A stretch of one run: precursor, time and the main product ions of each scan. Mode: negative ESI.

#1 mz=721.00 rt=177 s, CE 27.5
270.08=261 312.02=98 360.00=999

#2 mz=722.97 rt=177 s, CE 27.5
270.02=205 271.03=69 294.03=36 312.00=97 313.12=31 360.05=999 361.00=337 362.07=31

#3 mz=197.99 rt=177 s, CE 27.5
181.00=999 182.01=32

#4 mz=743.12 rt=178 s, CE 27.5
270.04=62 292.17=31 312.17=32 360.12=53 380.11=49 381.31=34 419.06=25 491.10=72 563.07=188 581.05=444 582.16=71 652.97=999 654.15=67

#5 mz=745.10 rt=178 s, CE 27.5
270.11=32 291.99=21 293.96=23 360.16=31 384.20=44 421.09=23 486.19=39 492.13=21 493.26=54 546.08=48 564.13=55 565.16=129 581.08=30 582.06=117 583.12=350 611.69=20 634.13=22 653.97=429 655.03=999

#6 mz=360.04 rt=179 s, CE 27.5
198.06=220 269.94=999 282.08=21 300.13=52 312.12=370 324.10=67 341.97=69

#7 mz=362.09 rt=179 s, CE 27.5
198.09=45 199.09=72 200.13=222 269.99=141 271.08=552 272.05=999 284.16=25 301.11=29 302.10=51 312.10=23 313.11=216 314.07=418 317.15=24 325.03=46 326.02=77 343.04=68 344.07=75

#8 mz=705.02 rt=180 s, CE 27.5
594.06=999

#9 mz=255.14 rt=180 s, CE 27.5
211.37=44 212.05=270 213.08=38 240.06=999 241.14=141 255.03=81

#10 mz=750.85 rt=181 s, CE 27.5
255.10=394 375.18=999

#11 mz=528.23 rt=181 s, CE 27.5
334.17=315 335.14=59 348.21=29 366.17=999 367.30=163 390.12=50

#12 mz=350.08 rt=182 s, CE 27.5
306.14=999

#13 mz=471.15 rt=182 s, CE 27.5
226.06=29 233.05=69 265.11=20 277.11=41 309.04=999 340.15=46

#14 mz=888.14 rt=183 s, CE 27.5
666.13=597 667.01=26 777.13=999 778.02=106 865.18=26 870.37=21 871.29=31

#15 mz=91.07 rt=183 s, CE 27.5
58.95=59 70.90=74 88.86=17 90.88=999

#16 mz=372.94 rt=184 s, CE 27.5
148.81=29 241.06=999 243.06=83 255.06=683 257.05=147 283.10=176 285.12=137 310.34=26 328.22=23 329.14=33 343.08=59 354.09=50 355.05=68 356.06=45 357.24=26

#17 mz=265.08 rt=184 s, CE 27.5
151.98=21 194.08=999 195.09=59 205.95=80 223.07=30

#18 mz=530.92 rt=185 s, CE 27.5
265.14=999

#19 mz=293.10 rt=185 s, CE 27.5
249.03=999 250.01=122

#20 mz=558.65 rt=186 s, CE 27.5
264.99=38 293.01=999 428.25=46 539.19=22

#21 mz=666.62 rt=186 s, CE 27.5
282.10=44 293.21=108 473.87=60 477.65=160 483.86=179 505.37=95 554.60=63 575.82=268 576.49=126 597.93=130 636.13=66 640.17=81 643.10=54 646.86=683 647.99=133 650.84=660 651.48=999 652.28=42 653.16=219 654.04=55 655.53=463 656.24=125

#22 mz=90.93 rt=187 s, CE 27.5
58.98=63 70.94=58 89.03=33 90.93=999

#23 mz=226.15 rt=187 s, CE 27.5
125.04=21 180.92=999 181.97=389 182.98=44

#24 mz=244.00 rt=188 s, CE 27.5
226.82=999

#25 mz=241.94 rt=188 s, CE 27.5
225.00=999

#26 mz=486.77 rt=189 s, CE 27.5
225.02=71 226.97=55 241.96=999 243.02=174 244.00=805

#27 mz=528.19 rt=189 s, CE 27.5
300.19=20 334.14=290 335.18=44 348.19=20 366.13=999 367.21=133 390.10=44 508.88=27 510.11=30

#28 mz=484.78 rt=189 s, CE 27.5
224.98=64 241.92=999

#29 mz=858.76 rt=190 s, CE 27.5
725.66=29 747.36=999 748.07=956

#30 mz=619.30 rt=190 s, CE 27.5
208.03=125 211.08=137 212.09=25 226.14=183 308.31=33 310.36=24 365.36=34 374.42=22 409.36=112 504.39=62 575.36=999 576.43=365 585.41=24 601.00=49 601.85=25

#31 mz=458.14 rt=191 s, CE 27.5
189.93=37 381.11=49 398.23=59 399.21=999 413.95=26 440.07=66

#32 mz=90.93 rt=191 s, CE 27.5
59.03=57 70.84=81 88.86=47 90.96=999

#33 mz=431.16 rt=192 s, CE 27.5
241.16=36 243.20=34 273.01=46 274.24=25 275.19=109 276.12=25 305.08=148 306.07=39 317.09=22 319.09=714 320.19=152 336.20=25 349.15=457 350.20=107 351.17=999 352.21=200 412.18=33 413.18=23

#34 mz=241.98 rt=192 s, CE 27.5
197.19=42 198.04=26 223.02=35 224.86=999 226.05=95

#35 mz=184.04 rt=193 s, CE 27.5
56.96=117 68.91=114 72.86=53 88.99=824 91.88=144 92.99=44 100.99=181 109.02=149 112.88=49 115.09=83 122.95=53 123.84=59 125.05=43 139.07=999 140.82=295 150.96=46 152.79=48 155.25=46 157.14=59 165.09=530 165.92=90 166.76=137

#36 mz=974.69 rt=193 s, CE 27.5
863.01=57 915.59=61 929.70=20 930.42=83 931.13=135 937.43=79 938.26=80 943.09=134 943.99=82 951.38=149 952.78=999 953.56=216 955.77=112 956.74=320 957.84=82 959.45=131 960.38=168 964.94=113

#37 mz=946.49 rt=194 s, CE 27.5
482.36=196 483.36=42 829.51=28 898.42=61 899.50=46 916.43=999 917.46=381 928.46=256 929.52=138

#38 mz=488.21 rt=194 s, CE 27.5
376.27=76 377.13=20 406.30=135 408.12=999 409.26=179 469.20=28 470.10=21

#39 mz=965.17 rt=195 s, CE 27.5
807.98=25 940.95=62 941.65=154 947.03=29 950.32=999 951.02=158

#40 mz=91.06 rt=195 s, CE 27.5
58.99=46 70.97=75 89.03=33 90.97=999

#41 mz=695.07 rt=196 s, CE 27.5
337.23=21 360.79=32 483.74=40 610.52=32 632.70=114 633.70=23 654.66=39 664.05=62 668.50=132 669.28=39 670.31=28 671.38=43 675.05=319 678.94=131 679.54=999 681.18=26 682.09=32 683.91=236 684.68=36

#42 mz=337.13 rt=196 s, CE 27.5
293.14=999 294.15=27

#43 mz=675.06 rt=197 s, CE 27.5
277.06=87 278.07=32 293.05=360 337.09=999 338.12=38

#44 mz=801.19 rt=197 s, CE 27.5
690.05=999 690.98=113 740.02=22

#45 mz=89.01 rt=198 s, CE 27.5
88.87=999

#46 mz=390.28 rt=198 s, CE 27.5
243.16=23 249.07=64 303.22=72 346.08=172 347.02=51 372.02=999 373.12=180

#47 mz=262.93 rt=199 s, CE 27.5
177.95=37 220.95=999 222.11=118 235.06=30 244.98=418 246.00=65

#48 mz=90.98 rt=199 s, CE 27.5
58.88=47 70.97=56 88.98=24 90.94=999

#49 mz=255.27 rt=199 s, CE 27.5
73.87=87 87.05=57 131.12=42 180.10=119 187.15=25 193.15=25 210.37=111 211.02=999 212.12=115 227.49=37 236.11=24 237.05=130 237.97=32 241.36=20 255.21=120

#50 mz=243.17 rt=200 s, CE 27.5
73.84=85 130.93=45 168.06=48 181.06=295 182.27=53 183.04=94 183.88=22 198.25=30 199.10=387 200.01=370 200.99=26 223.14=48 225.09=999 225.99=124 226.95=116

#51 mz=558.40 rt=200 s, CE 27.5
310.38=36 389.34=25 431.32=37 496.24=52 496.94=22 513.25=29 516.05=46 538.26=45 539.04=37 540.16=27 542.75=597 547.32=999 548.05=91

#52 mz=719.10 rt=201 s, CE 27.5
516.88=39 591.18=44 610.39=28 611.39=24 632.39=27 659.87=35 663.98=45 664.75=29 674.33=47 675.09=122 675.74=40 681.83=34 686.06=241 696.98=47 700.11=25 701.25=88 701.97=47 704.06=38 708.61=80 710.12=999 710.96=107

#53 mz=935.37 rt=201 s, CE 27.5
539.27=836 540.29=297 541.25=40 619.23=546 620.24=73 621.09=47 637.23=999 638.24=528 639.49=61 857.86=54 885.73=42 890.66=56 891.47=72 904.23=87 915.09=66 916.72=654 917.63=448 918.59=123 922.05=43 925.01=130 925.99=644 926.92=58

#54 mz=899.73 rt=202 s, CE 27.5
539.27=865 540.23=197 541.33=85 557.33=119 619.19=514 620.11=125 637.21=999 638.22=331 639.23=67 787.88=39 788.83=55 822.05=65 833.61=63 837.27=44 838.01=69 868.20=69 876.54=70 880.37=45 881.75=703 882.60=175 885.47=56 890.63=629

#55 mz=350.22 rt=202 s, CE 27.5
211.10=109 245.07=245 246.19=25 263.05=999 264.21=44 332.17=29

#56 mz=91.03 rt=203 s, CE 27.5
59.01=50 71.00=91 75.02=5 88.94=23 91.00=999

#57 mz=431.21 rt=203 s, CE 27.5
165.07=40 241.12=105 243.09=42 273.11=212 274.41=43 275.16=137 287.30=78 290.07=72 305.16=410 306.29=45 317.26=76 319.08=840 320.17=196 349.19=999 350.37=283 351.16=615 352.24=146 355.22=110 368.38=33 386.21=36 412.19=107 413.22=43

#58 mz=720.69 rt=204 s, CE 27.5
653.76=51 670.44=114 676.29=150 679.88=204 680.92=62 683.62=58 689.29=55 689.94=264 690.75=131 691.46=86 692.73=80 693.90=192 694.67=136 698.74=281 699.82=311 700.75=112 703.21=60 704.67=999 705.79=349 706.76=63 708.66=557 710.51=254

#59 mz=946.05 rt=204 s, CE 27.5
539.21=144 561.29=380 562.29=105 597.46=27 641.25=56 642.27=46 659.08=999 660.20=336 661.26=117 672.03=49 675.72=32 677.20=40 678.37=30 737.15=30 808.58=30 829.18=53 854.61=78 868.81=48 915.26=105 915.96=49 928.46=31 929.29=28

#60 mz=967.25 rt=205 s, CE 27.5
539.24=646 601.12=288 619.30=226 637.17=783 699.16=999 700.16=298 701.16=675 702.34=297 703.20=412 867.63=261 888.65=327 889.56=406 890.51=258 905.80=197 935.54=247 944.02=211 945.10=220 948.20=478 948.90=355 949.77=290 957.01=801 958.06=285

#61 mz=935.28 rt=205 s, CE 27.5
539.25=955 540.33=303 541.34=40 557.29=96 558.36=32 619.19=440 620.24=167 621.33=35 637.17=999 638.24=315 639.37=60 655.24=22 857.71=119 903.98=32 904.75=46 911.49=33 912.14=21 916.81=237 917.48=288 918.21=174 924.31=22 926.06=466

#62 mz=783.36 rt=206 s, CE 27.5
649.46=27 660.25=33 719.43=111 720.39=59 751.39=26 765.26=313 766.18=64 773.91=999 774.56=929 775.56=28

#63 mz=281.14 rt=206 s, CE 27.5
219.13=42 263.08=999

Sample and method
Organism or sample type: Rattus norvegicus
Mass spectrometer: Thermo Q Exactive Orbitrap
Preparation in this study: Brain hemisphere flash frozen in liquid nitrogen; reversed phase ACE Excel 2 C18-PFP column (100 x 2.1 mm, 2 um); Thermo Q Exactive Orbitrap, positive and negative modes.
This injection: method: negative mode, reversed phase C18-PFP; material: brain tissue; chromatography: Reversed phase; ACE Excel 2 C18-PFP (100 x 2.1mm, 2um)
Project: Cocaine administration and withdrawal
